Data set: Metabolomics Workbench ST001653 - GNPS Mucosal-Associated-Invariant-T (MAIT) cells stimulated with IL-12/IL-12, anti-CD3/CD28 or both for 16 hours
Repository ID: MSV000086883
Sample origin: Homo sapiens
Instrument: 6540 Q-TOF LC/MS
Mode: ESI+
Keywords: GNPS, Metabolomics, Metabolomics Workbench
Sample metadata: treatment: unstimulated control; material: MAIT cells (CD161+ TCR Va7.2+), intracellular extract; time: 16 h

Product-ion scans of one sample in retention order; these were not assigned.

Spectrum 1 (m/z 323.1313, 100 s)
#Product m/z;I
66.0331;798
66.0552;75
80.0512;437
80.9478;999
108.0391;420
108.0693;37
130.8732;56
137.9603;832
138.0110;55
152.0316;467
169.9845;804
170.0416;100
177.0601;205
177.0906;33
178.0459;663
178.1059;43
179.0960;267
179.1195;33
182.0849;336
265.1244;230
278.8080;39

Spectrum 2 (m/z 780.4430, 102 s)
#Product m/z;I
80.9477;999
196.8630;378
198.8621;139
340.3484;99
370.7354;133
372.7320;226
428.6932;183
430.6919;80
430.9423;76
432.6944;272
486.6652;80
490.6516;217
546.6155;214
547.6576;78
547.7624;47
548.6118;810
548.8842;63
549.9950;61
550.6047;139
604.5635;340
604.9470;77
606.5634;595
606.6638;89
606.8142;47
634.2853;80
642.8948;191
662.5226;81
664.5292;704
664.6946;52
665.0991;85
665.9078;61
666.5190;297
720.4863;82
724.4774;166
726.4699;158
780.4387;351

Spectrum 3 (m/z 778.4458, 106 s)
#Product m/z;I
138.9077;291
169.8555;93
198.8588;113
254.8229;85
256.8159;580
312.7789;90
374.7302;198
428.6954;232
428.7489;66
429.6649;69
430.6887;306
430.7102;519
433.2058;61
436.6821;112
487.3331;65
488.6545;585
516.7350;191
546.6097;756
547.1482;86
547.4217;88
548.6122;339
549.1287;59
602.5716;112
604.5698;556
604.9561;103
606.5660;131
607.3371;58
657.8865;70
661.6843;56
662.5329;999
664.5201;293
672.5669;115
720.4970;70
726.4794;142
726.9293;183
778.4348;162

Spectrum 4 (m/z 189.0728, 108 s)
#Product m/z;I
72.9617;97
78.0467;999
80.9414;187
103.0123;647
148.0840;177
148.1920;48

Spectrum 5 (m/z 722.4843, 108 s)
#Product m/z;I
80.9474;430
82.9446;141
92.0317;69
254.8192;210
256.8185;999
256.8851;46
258.8145;327
312.7797;38
315.8452;113
356.7363;120
370.7318;33
372.7390;165
373.1371;82
373.1765;92
374.2661;44
374.7375;98
384.3301;117
384.3547;62
434.0694;101
446.1167;184
447.2719;82
488.7108;54
490.6522;644
546.6072;147
547.8985;125
548.6092;113
548.9982;57
550.0952;51
566.4984;36
604.5723;189
605.5917;36
606.5640;287
664.2014;81
686.8284;43

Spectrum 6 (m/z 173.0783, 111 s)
#Product m/z;I
60.0568;188
70.0650;999
72.0849;31
86.0580;33
92.9001;110
98.0946;37
112.0849;58
114.0883;32
116.0682;106
133.9278;54
157.0379;52

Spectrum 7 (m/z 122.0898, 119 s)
#Product m/z;I
80.0470;999
80.0724;81
97.5521;96
104.6199;114

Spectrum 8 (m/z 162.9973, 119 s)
#Product m/z;I
77.0396;338
91.0521;216
95.0482;999
119.0496;490
120.0807;131
121.0646;119
123.0427;622
123.1003;100
147.0536;85
149.0903;47

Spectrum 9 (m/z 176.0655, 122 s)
#Product m/z;I
69.9737;97
94.8969;279
99.9375;355
114.9979;313
118.0663;999
118.0865;209
121.9664;125
131.0585;713
136.8789;210

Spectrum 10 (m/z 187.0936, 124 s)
#Product m/z;I
84.9585;521
95.0490;999
116.1046;550
121.0915;192
125.0442;567
127.0856;571
127.1390;52
129.0340;916
129.0804;67
176.0966;69

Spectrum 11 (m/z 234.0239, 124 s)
#Product m/z;I
62.9819;253
80.9483;326
84.0795;203
94.0631;133
120.9651;229
176.0654;999
188.1037;203
192.1488;52
219.1136;112

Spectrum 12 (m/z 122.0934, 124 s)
#Product m/z;I
64.9670;999
81.8818;119
81.9354;59
82.1182;180
94.0646;803
122.0946;589

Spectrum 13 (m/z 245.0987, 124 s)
#Product m/z;I
75.0561;779
75.0732;123
75.0828;62
75.1018;36
84.0807;74
91.0476;88
98.0943;203
98.1164;32
102.0880;165
111.0871;120
142.0689;593
152.0261;116
165.1013;266
174.9858;460
175.0225;32
188.0930;489
213.0829;823
213.1485;59
230.9496;57
245.0986;999

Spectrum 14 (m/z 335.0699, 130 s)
#Product m/z;I
80.9463;394
80.9835;22
84.0819;436
107.1224;20
129.1390;155
129.1563;34
135.1044;103
155.0883;77
164.1062;62
167.1370;53
170.9409;13
192.0699;69
209.0840;229
224.0866;112
244.0168;205
244.0547;37
246.1326;146
247.1776;68
258.1637;29
290.0459;67
335.0697;999

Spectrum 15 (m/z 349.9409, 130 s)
#Product m/z;I
71.0516;47
120.9853;46
176.0655;999
176.1523;39
177.0699;118
205.1173;115

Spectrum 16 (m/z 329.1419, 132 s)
#Product m/z;I
79.9163;52
82.9437;162
136.0611;166
176.0645;999
176.1612;31
177.0684;330
220.1147;166
225.0641;355

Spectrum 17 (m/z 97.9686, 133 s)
#Product m/z;I
65.7244;65
80.9735;999
81.0024;49
81.0242;33

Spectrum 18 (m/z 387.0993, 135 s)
#Product m/z;I
82.9435;299
125.0606;499
137.9383;53
172.0061;78
176.0640;999
176.1008;59
184.2084;261
197.1252;502
203.1512;78
216.1160;52
232.8513;245
274.1632;173
290.2013;77
297.0580;82
329.1377;498

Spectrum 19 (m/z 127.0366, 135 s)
#Product m/z;I
84.0433;999
84.0838;62
84.0967;33
84.9580;552
97.8615;49

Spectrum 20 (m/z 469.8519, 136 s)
#Product m/z;I
80.9477;592
164.9323;302
176.0655;999
176.1210;52
177.0677;280
210.1944;32
222.9103;258
295.9940;236
318.9267;261
318.9629;44
336.9394;462
363.0997;178
379.1141;134
428.1365;107
463.1106;44

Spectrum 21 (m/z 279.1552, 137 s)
#Product m/z;I
70.0648;443
81.1056;41
101.0741;177
112.0481;228
116.0715;942
116.1157;31
128.0717;454
128.1215;33
134.0780;151
150.0759;206
150.0987;41
151.0719;143
192.0994;48
192.2336;89
201.1269;201
202.0850;268
220.1159;999
259.0653;152
279.1528;258

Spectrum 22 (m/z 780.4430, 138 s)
#Product m/z;I
138.9056;177
200.8530;92
254.7154;296
254.8210;251
257.8063;156
370.7388;68
431.3315;50
450.1608;44
452.6663;79
454.2223;100
492.6627;170
532.0052;75
536.6612;195
544.6115;212
546.5987;382
546.9542;86
548.6044;585
549.3735;116
549.7748;111
550.5976;141
577.6225;122
604.5791;45
606.5646;385
608.5589;999
609.7837;268
613.4739;98
662.5256;252
663.7213;94
664.5255;473
665.6019;58
665.7355;167
666.5184;847
669.2801;54
722.4789;64
780.4359;303

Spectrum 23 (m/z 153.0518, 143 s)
#Product m/z;I
67.0404;149
74.0217;374
74.0455;51
78.0423;128
94.0650;999
94.1064;39
95.0616;347
107.0679;801
107.1107;33
135.0553;124
135.0882;200
136.0718;227

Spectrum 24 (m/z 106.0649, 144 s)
#Product m/z;I
65.2233;82
72.6916;59
77.0370;999
77.0745;37
99.2419;91

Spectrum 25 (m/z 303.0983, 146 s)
#Product m/z;I
69.0454;86
80.9464;266
116.0667;193
132.1011;347
132.1639;20
185.0783;136
213.8843;101
252.2336;33
303.0961;999

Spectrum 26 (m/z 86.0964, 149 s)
#Product m/z;I
81.9358;999

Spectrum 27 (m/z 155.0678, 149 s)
#Product m/z;I
70.0639;259
74.9287;999
74.9610;65
75.9700;235
83.0607;777
110.0700;216
111.0141;389
140.0265;215

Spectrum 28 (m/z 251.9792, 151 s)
#Product m/z;I
66.0579;106
70.0645;145
76.0790;38
77.0163;190
77.0330;46
80.9480;999
81.0671;169
81.0749;82
82.9442;297
112.0758;39
123.0542;205
146.0563;146
161.0939;104
199.1259;35
234.0529;123
236.1253;120
236.1438;55
237.1189;180

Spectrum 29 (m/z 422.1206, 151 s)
#Product m/z;I
82.9434;231
144.0103;999
144.0607;49
149.0438;71
160.0026;82
162.0224;136
172.0429;621
182.0259;453
189.0316;217
215.0577;349
233.0574;354
243.8502;125
246.8819;213
273.1410;337
275.0665;56
275.8874;79
301.0846;208
347.0878;273
414.1236;64

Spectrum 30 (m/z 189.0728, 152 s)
#Product m/z;I
73.0109;590
74.9523;999
77.0165;343
80.9531;78
101.0389;87
102.0887;562
111.9935;187
128.1693;216
160.0762;571
160.1237;64
161.0732;487
